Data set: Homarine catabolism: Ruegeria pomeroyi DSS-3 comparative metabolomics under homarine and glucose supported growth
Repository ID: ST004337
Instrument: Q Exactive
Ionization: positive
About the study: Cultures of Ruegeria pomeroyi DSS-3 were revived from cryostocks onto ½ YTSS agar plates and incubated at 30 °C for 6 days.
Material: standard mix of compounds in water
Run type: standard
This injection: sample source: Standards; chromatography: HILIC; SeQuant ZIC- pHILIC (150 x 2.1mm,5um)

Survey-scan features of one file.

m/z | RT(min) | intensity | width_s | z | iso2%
125.0711 | 8.28 | 2.1e5 | 4 | - | -
196.1082 | 8.28 | 2.1e5 | 4 | - | -
113.0713 | 8.28 | 2.1e5 | 4 | - | -
152.0818 | 8.28 | 1.5e5 | 7 | - | -
195.1235 | 8.28 | 1.2e5 | 5 | - | -
69.0455 | 8.28 | 1.1e5 | 8 | - | -
100.0397 | 8.28 | 1.1e5 | 6 | - | -
114.0552 | 8.28 | 7.7e4 | 23 | - | -
237.0580 | 8.28 | 6.2e4 | 6 | - | -
234.0977 | 8.28 | 6.1e4 | 6 | - | -
76.0765 | 8.28 | 5.7e4 | 8 | - | -
274.2740 | 8.28 | 4.2e4 | 24 | - | -
292.0356 | 8.30 | 5.6e4 | 24 | - | -
150.0267 | 8.30 | 4.0e4 | 9 | - | -
208.1696 | 8.30 | 3.1e4 | 23 | - | -
159.1128 | 8.31 | 1.7e5 | 14 | - | -
196.0637 | 8.31 | 1.3e5 | 19 | - | -
315.1572 | 8.31 | 4.3e4 | 23 | - | -
156.1020 | 8.31 | 4.0e4 | 54 | - | -
106.0528 | 8.31 | 3.7e4 | 26 | - | -
226.1074 | 8.31 | 2.5e4 | 8 | - | -
189.1233 | 8.31 | 2.3e4 | 7 | - | -
107.0705 | 8.33 | 3.0e4 | 9 | - | -
252.1089 | 8.34 | 2.2e5 | 4 | - | -
114.0665 | 8.34 | 1.8e5 | 4 | - | -
196.1082 | 8.34 | 1.5e5 | 4 | - | -
123.0556 | 8.34 | 1.4e5 | 5 | - | -
113.0712 | 8.34 | 9.9e4 | 5 | - | -
187.1441 | 8.34 | 3.8e4 | 46 | - | -
104.0157 | 8.34 | 3.7e4 | 5 | - | -
67.0424 | 8.34 | 3.4e4 | 31 | - | -
119.0836 | 8.36 | 6.0e4 | 17 | - | -
179.1625 | 8.36 | 2.4e4 | 8 | - | -
73.0848 | 8.37 | 1.3e5 | 16 | - | -
104.0512 | 8.37 | 6.6e4 | 11 | - | -
96.0812 | 8.37 | 4.5e4 | 18 | - | -
95.0189 | 8.37 | 3.5e4 | 22 | - | -
101.0602 | 8.37 | 2.7e4 | 28 | - | -
313.1754 | 8.37 | 2.0e4 | 10 | - | -
338.1810 | 8.39 | 8.3e4 | 12 | - | -
